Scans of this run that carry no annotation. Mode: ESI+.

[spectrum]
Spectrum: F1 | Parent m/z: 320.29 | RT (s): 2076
91.055   25
189.091   20
190.094   11
203.059   11
215.106   27
216.110   14
228.232   24
241.122   30
241.158   12
242.125   28
242.161   12
243.174   10
259.169   18
260.172   18
283.168   54
284.172   71
302.182   12
320.294   100

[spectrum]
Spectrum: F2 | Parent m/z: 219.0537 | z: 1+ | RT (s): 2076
56.965   3
84.996   4
103.007   8
129.022   12
136.931   4
147.033   47
154.941   7
163.027   2
165.043   9
170.041   4
172.952   5
173.048   37
174.052   2
175.081   8
191.059   100
192.062   5
209.069   7
219.054   21

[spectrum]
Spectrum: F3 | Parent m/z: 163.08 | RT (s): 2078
56.966   7
57.071   15
73.029   13
73.065   4
82.014   63
83.086   7
84.960   4
89.060   42
100.025   100
100.991   8
105.034   74
106.037   5
107.070   8
118.035   7
119.002   11
123.040   11
145.017   10
145.065   7

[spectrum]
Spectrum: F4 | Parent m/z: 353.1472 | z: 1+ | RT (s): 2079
147.033   3
173.048   12
191.059   30
192.062   2
209.069   2
219.053   100
220.057   7
237.064   5
307.142   4

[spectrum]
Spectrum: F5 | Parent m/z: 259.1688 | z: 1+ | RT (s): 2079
103.007   2
129.022   5
147.032   20
154.941   4
165.043   3
171.080   2
172.952   4
173.048   43
175.081   4
189.091   4
191.059   100
199.111   5
209.069   6
219.053   99
237.064   4
241.158   13
242.161   2
259.169   3

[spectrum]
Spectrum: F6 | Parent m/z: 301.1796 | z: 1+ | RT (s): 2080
171.080   7
199.111   7
203.106   5
215.106   35
216.110   5
227.106   7
241.122   46
241.158   10
242.125   8
242.166   10
254.129   5
255.138   5
255.174   4
265.158   5
269.044   5
283.169   100
284.172   21
301.179   21

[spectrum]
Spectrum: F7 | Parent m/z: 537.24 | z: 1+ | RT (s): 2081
147.033   4
149.045   4
173.048   11
191.059   29
203.076   2
219.054   100
220.057   5
233.069   5
237.064   6
269.189   15
281.050   4
299.061   5
300.061   2
357.136   3
385.131   3
403.142   7
421.154   3
443.210   9

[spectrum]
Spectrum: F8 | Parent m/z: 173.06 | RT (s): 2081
67.055   4
87.028   3
91.023   3
95.086   3
96.033   22
105.039   61
109.101   8
114.044   7
118.046   12
120.005   3
129.010   4
132.003   4
132.062   11
140.059   9
141.067   5
145.017   3
147.032   4
154.075   100

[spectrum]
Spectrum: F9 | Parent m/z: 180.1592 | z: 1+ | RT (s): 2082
56.965   100
73.029   3
89.060   6
93.070   3
97.992   76
98.976   3
105.034   5
105.039   5
107.086   3
109.065   4
116.002   14
116.986   4
121.101   4
123.080   5
135.117   3
140.059   5
145.017   5
163.027   7

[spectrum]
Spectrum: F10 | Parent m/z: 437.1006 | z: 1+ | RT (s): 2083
108.045   21
149.023   24
157.083   35
158.087   13
171.080   9
173.048   10
191.059   35
201.102   19
236.044   11
241.158   26
242.161   17
269.189   24
303.005   24
303.042   9
321.016   10
347.068   39
391.095   100
392.099   11

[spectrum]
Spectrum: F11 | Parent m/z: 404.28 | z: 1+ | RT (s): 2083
105.070   3
118.086   97
119.090   5
171.080   2
173.048   3
181.049   1
191.059   10
209.044   2
237.114   3
241.158   2
253.015   2
271.025   100
279.053   4
283.169   4
289.037   7
297.064   2
301.180   2
404.279   19

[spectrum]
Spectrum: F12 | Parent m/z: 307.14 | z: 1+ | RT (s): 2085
81.070   5
95.086   4
101.060   21
103.007   4
129.022   4
147.032   26
154.075   5
173.048   39
189.020   10
191.059   100
192.062   7
207.031   17
209.069   10
219.054   4
220.991   6
239.002   4
271.168   3
307.141   4

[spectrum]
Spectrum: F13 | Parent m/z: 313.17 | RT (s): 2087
91.055   100
92.058   7
119.086   1
147.033   2
149.023   44
150.026   3
154.075   16
171.080   1
173.048   4
173.132   2
191.059   10
216.109   2
237.114   3
241.158   2
271.025   2
272.028   1
283.169   3
301.179   2

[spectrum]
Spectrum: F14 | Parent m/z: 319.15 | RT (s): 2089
91.055   3
189.091   17
199.111   6
203.106   5
215.106   27
227.106   6
229.122   4
241.122   45
241.158   16
242.125   7
249.112   4
254.129   4
255.138   4
259.169   19
265.158   4
283.169   100
284.172   18
301.179   14

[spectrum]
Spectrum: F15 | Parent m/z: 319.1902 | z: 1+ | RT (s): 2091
91.055   4
189.091   23
199.111   5
203.106   5
215.106   27
227.106   7
241.122   47
241.158   18
242.125   7
249.112   5
254.130   5
255.138   5
259.169   26
260.172   4
265.158   4
283.169   100
284.172   18
301.179   15

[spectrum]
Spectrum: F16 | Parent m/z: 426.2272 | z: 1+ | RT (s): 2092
124.039   4
166.050   25
173.096   25
187.111   3
189.090   3
191.058   4
195.028   4
209.044   11
215.142   3
241.158   6
243.174   100
244.177   19
257.190   4
269.189   2
292.084   5
310.095   4
408.215   9
426.226   15

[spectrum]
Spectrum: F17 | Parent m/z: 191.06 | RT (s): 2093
59.050   26
73.065   5
100.025   5
105.039   6
105.963   19
108.904   83
110.009   37
119.049   5
128.019   54
145.101   6
147.033   12
149.023   100
149.930   81
149.952   9
150.026   16
173.096   6
174.055   6
191.059   11

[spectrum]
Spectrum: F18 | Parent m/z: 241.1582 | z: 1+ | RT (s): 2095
83.086   2
98.976   2
114.128   2
166.005   2
171.080   100
172.083   10
179.072   1
183.149   2
185.096   7
188.077   4
191.059   1
197.083   3
199.111   7
201.159   21
241.158   42

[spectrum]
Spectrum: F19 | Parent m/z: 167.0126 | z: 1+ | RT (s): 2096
73.065   3
84.960   100
96.033   4
96.042   6
97.050   7
102.022   4
102.970   30
105.039   11
110.058   14
111.021   3
120.981   7
124.073   5
125.986   13
143.997   3
146.086   39
147.050   3
147.084   4
149.023   3

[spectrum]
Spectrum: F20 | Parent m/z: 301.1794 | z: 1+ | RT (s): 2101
171.080   29
191.059   9
199.111   8
203.106   6
215.106   34
220.049   9
223.111   11
227.106   7
227.142   9
241.122   40
241.158   32
242.166   22
265.158   19
269.044   15
283.059   10
283.168   100
284.172   19
301.179   31

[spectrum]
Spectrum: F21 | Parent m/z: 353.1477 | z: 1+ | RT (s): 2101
147.033   3
173.048   13
191.059   30
192.062   2
209.069   2
219.054   100
220.057   7
237.064   5
257.153   1
275.200   2
307.142   4
335.221   1

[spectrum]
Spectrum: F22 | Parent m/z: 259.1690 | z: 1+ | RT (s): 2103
103.007   2
129.022   5
147.032   20
154.941   5
165.043   3
171.080   2
172.952   4
173.048   43
189.091   5
191.059   100
192.090   3
199.111   5
209.069   6
219.053   98
237.064   4
241.158   13
242.162   2
259.169   3

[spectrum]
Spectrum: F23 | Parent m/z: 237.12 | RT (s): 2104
95.086   4
103.007   3
109.101   5
129.022   6
138.055   4
147.033   24
154.941   11
160.974   4
165.043   5
172.952   10
173.048   38
191.021   4
191.059   100
192.062   6
196.093   3
209.069   7
219.054   66
220.057   4

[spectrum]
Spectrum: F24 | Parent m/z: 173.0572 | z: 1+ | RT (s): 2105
67.055   4
87.028   4
91.023   3
95.086   3
96.033   21
105.039   59
109.101   7
114.044   7
118.046   10
120.005   3
129.010   4
132.003   5
132.062   10
140.059   9
141.067   6
147.032   4
154.075   100
163.027   3

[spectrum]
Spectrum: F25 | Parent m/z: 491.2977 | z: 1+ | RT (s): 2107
81.070   1
95.086   2
110.071   2
157.083   12
191.059   1
195.028   1
206.102   2
209.044   20
217.092   1
269.189   2
292.263   1
324.169   13
325.172   2
327.049   1
357.166   4
357.202   100
358.206   17

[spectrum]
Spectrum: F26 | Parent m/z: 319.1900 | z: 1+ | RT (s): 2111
91.055   3
187.075   2
189.090   91
190.094   10
195.028   2
203.106   4
213.090   2
215.106   6
231.101   2
241.122   9
241.158   13
249.111   31
250.115   4
259.169   100
260.172   15
283.168   22
284.172   4
301.179   7

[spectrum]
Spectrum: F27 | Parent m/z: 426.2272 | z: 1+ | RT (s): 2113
88.040   6
104.107   16
124.039   4
166.050   25
173.096   25
191.058   4
209.044   10
215.143   4
241.158   5
243.174   100
244.177   16
269.190   6
270.193   7
302.183   5
303.185   9
320.175   7
408.217   9
426.227   16

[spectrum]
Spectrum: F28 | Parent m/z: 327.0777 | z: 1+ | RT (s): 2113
95.086   3
98.984   29
153.070   8
173.048   6
191.059   11
193.047   6
193.054   10
209.025   4
225.127   3
229.101   3
233.036   17
243.002   3
251.046   6
267.174   53
268.177   5
287.028   6
305.039   3
327.077   100

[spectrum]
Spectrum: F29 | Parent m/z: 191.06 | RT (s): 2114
59.050   21
100.025   5
105.039   5
105.963   15
108.904   83
110.009   38
128.019   58
145.101   5
147.033   9
149.023   100
149.047   5
149.931   82
149.953   8
150.026   15
151.035   5
173.096   6
174.055   4
191.059   8

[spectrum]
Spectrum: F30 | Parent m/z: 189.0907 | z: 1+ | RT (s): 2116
103.024   4
103.956   6
106.905   61
121.966   4
125.096   3
140.059   3
143.085   5
147.033   3
147.050   15
147.085   5
147.931   62
148.050   5
149.023   100
149.047   4
161.096   4
168.090   5
174.067   5
189.091   30

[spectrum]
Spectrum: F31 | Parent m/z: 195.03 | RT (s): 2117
71.952   2
73.065   2
89.060   7
96.033   7
105.039   18
112.979   2
114.044   2
118.046   5
132.062   6
133.086   2
135.117   2
140.059   5
141.067   2
154.075   100
163.075   2
173.048   3
191.059   7
195.029   17

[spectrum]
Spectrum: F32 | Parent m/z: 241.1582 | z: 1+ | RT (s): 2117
83.086   3
98.976   4
116.986   3
146.057   3
162.043   2
166.005   6
171.080   100
172.083   11
185.096   8
188.077   3
189.091   3
191.059   3
197.028   2
197.082   3
199.111   13
201.159   5
227.143   2
241.158   61

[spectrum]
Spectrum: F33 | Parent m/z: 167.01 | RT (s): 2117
73.065   4
84.960   100
96.033   7
96.042   7
97.050   6
100.025   3
102.970   31
105.039   15
107.086   3
110.058   13
120.981   7
121.101   5
124.073   6
125.986   14
146.086   39
147.050   3
147.084   4
149.023   3

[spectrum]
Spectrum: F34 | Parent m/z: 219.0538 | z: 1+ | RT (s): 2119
56.965   4
84.996   4
103.007   8
129.022   12
136.931   2
145.101   5
147.032   51
154.941   5
165.043   9
170.041   3
172.952   3
173.048   37
175.081   9
191.059   100
192.062   5
201.163   11
209.069   9
219.053   22

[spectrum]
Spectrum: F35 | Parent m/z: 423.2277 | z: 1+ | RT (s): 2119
88.040   8
104.107   3
199.111   1
215.143   1
227.143   2
229.158   1
231.137   2
241.158   3
243.174   2
257.189   6
269.189   14
287.200   7
301.179   100
302.182   17
319.172   16

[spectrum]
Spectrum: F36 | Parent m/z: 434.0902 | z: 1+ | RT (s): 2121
98.984   25
149.023   9
157.083   26
219.054   9
283.060   7
299.110   8
313.052   12
329.046   60
330.050   8
331.026   25
340.063   98
341.066   16
356.057   31
357.060   8
384.053   58
385.056   9
402.063   100
403.067   16

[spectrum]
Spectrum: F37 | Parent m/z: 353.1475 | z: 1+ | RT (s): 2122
147.033   3
173.048   13
191.059   30
192.062   2
209.069   2
219.054   100
220.057   6
237.064   5
275.200   1
307.142   4

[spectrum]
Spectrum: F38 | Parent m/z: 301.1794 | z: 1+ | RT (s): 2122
171.080   34
191.059   16
197.096   31
213.127   13
215.106   32
220.049   14
223.111   18
239.143   39
241.122   32
241.158   39
242.166   23
253.158   14
257.153   17
265.158   38
269.044   26
283.169   100
284.172   21
301.179   63

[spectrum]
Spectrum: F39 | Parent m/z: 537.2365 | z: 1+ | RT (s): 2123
149.045   7
173.048   14
191.059   39
203.076   7
219.054   100
220.057   5
233.069   22
237.064   6
281.050   6
299.061   9
343.120   40
344.124   6
361.131   15
403.142   76
404.146   11
419.174   6
421.153   43
422.156   7

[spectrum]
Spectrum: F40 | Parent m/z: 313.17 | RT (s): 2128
91.055   100
92.058   7
147.033   2
149.023   42
150.026   3
154.075   3
173.048   6
173.132   2
181.069   2
189.091   5
190.075   10
191.059   13
195.029   5
211.080   20
220.085   9
230.051   3
241.158   3
246.119   3

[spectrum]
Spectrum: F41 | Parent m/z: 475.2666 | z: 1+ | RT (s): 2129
70.066   2
116.071   4
157.083   17
158.081   2
175.081   1
191.058   1
217.092   1
259.168   1
261.060   3
307.101   9
308.103   2
325.112   6
326.115   2
341.093   2
341.171   100
342.174   18
379.301   1
415.324   1

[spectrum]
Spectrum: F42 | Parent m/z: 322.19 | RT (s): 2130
154.075   19
189.021   52
189.091   38
190.094   52
191.059   24
191.097   46
203.059   23
207.031   72
243.174   35
244.177   14
250.086   15
251.117   16
259.169   25
260.172   32
261.175   100
262.177   15
277.097   17
278.081   16

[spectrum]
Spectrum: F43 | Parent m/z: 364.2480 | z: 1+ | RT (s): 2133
95.086   2
149.023   1
187.075   2
189.091   38
190.094   3
191.059   2
203.106   2
231.137   2
241.158   2
249.111   10
255.137   3
257.153   3
259.169   100
260.172   16
269.152   1
283.169   3
301.179   3
319.189   4

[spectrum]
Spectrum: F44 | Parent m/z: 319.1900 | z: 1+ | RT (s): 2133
83.050   1
127.075   1
187.075   2
189.091   78
190.094   8
195.029   8
203.106   3
213.090   1
231.138   2
241.158   2
249.112   16
250.115   2
257.153   1
259.169   100
260.172   16
283.169   3
301.179   2

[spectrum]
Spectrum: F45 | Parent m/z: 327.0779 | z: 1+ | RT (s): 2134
81.070   3
98.984   23
153.070   7
171.080   2
173.048   3
189.091   2
191.059   8
193.047   3
193.054   6
211.111   3
225.127   3
229.101   4
233.036   16
251.046   6
267.174   77
268.177   8
287.027   3
327.077   100

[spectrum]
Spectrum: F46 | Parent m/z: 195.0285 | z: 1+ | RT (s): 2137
71.952   3
81.070   9
89.060   5
93.070   3
95.086   3
96.034   5
105.039   18
118.046   4
132.062   5
135.117   10
140.059   5
154.075   100
159.117   3
173.048   3
177.127   5
181.013   6
191.059   7
195.029   67

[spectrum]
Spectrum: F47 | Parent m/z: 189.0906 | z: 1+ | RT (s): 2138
69.034   7
103.024   4
103.956   5
106.905   67
121.966   4
125.096   4
143.085   15
147.050   17
147.084   4
147.931   67
148.050   6
149.023   100
149.047   4
161.096   11
168.090   4
171.080   4
174.067   11
189.091   71

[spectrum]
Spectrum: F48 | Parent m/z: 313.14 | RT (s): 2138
91.055   100
92.058   6
149.023   43
150.026   3
151.039   2
154.075   3
173.048   5
173.132   2
189.091   3
190.075   7
191.059   11
195.028   5
211.080   13
220.085   5
230.051   2
241.158   3
246.119   2
271.025   3

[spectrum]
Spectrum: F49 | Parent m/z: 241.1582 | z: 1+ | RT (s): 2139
98.976   14
116.986   12
137.023   8
162.043   8
166.005   8
171.049   7
171.080   92
172.083   10
181.015   10
185.096   8
188.077   12
189.091   11
190.020   7
195.028   8
197.028   16
197.082   9
199.111   26
241.158   100

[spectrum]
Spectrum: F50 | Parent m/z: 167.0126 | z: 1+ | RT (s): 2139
73.065   3
84.960   100
96.033   5
96.042   5
97.050   4
102.022   3
102.970   28
105.039   11
107.086   5
110.058   9
111.021   3
120.981   7
121.101   10
124.073   4
125.986   13
143.996   3
146.086   26
147.084   3

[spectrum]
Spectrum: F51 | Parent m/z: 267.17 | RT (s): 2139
98.984   14
147.033   24
151.039   16
171.080   9
173.048   39
180.054   7
181.069   13
189.091   43
190.075   77
191.059   100
192.062   7
195.028   41
211.080   71
220.085   40
225.127   8
230.051   10
241.158   17
267.174   68

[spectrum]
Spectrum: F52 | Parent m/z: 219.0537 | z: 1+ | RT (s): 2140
56.965   4
84.997   4
103.007   7
105.070   3
129.022   11
145.101   9
147.033   51
154.941   5
159.116   4
165.043   9
172.952   4
173.048   38
175.081   6
191.059   100
192.062   5
201.163   23
209.069   7
219.054   22

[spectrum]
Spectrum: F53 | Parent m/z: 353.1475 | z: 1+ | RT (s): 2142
147.033   3
173.048   13
191.059   30
192.062   1
209.069   2
219.053   100
220.057   7
237.064   5
307.142   4

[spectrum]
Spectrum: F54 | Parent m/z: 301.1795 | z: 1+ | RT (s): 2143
171.080   30
191.059   17
197.096   43
213.127   18
215.106   29
223.111   20
231.137   17
239.142   70
241.122   35
241.158   42
253.158   47
255.174   17
257.153   34
265.158   40
269.044   32
283.169   100
284.172   22
301.179   89

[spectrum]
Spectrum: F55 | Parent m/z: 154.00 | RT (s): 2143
73.065   11
74.069   11
82.018   6
87.028   3
89.060   4
90.063   6
91.023   15
96.033   25
105.039   100
109.101   3
114.044   14
118.046   9
127.051   3
132.062   5
136.105   7
140.059   6
145.017   7
147.032   10

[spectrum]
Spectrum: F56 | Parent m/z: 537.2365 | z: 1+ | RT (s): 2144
149.045   10
171.032   5
173.048   17
191.059   45
219.054   100
233.069   18
237.064   5
281.050   8
299.061   10
300.062   6
323.079   12
343.120   43
357.136   6
361.131   20
403.142   80
404.146   11
421.153   49
422.155   7

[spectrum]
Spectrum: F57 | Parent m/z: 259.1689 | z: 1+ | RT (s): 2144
129.022   4
147.033   19
154.941   5
165.043   3
172.952   4
173.048   36
175.081   3
182.086   4
189.091   46
190.094   4
191.059   100
199.111   5
203.091   8
209.069   8
219.053   94
237.064   5
241.158   12
259.169   19

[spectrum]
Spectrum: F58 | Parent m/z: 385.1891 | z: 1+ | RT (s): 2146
117.102   6
173.048   5
189.091   4
191.059   12
233.084   53
234.088   7
241.158   3
251.095   100
252.098   12
257.153   5
269.105   43
270.109   4
274.111   3
282.242   8
287.116   7
367.178   24
368.182   3
385.189   24

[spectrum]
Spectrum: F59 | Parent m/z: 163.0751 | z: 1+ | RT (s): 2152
56.966   6
57.071   18
73.029   13
82.014   68
83.086   7
84.960   4
89.060   41
100.025   100
100.991   6
105.034   76
106.037   4
107.070   7
118.035   7
119.002   12
123.040   10
145.017   10
145.065   7
163.075   45

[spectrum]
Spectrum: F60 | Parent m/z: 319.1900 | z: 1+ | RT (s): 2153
83.050   1
187.075   3
189.090   81
190.094   8
195.028   9
203.106   4
215.106   2
225.163   2
231.137   3
241.122   2
241.158   7
249.111   16
250.115   2
257.153   2
259.169   100
260.172   16
283.169   6
301.179   4

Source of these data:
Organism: Aspergillus wentii
Instrument: Q Exactive
Dataset: FAC-MS A terreus
Repository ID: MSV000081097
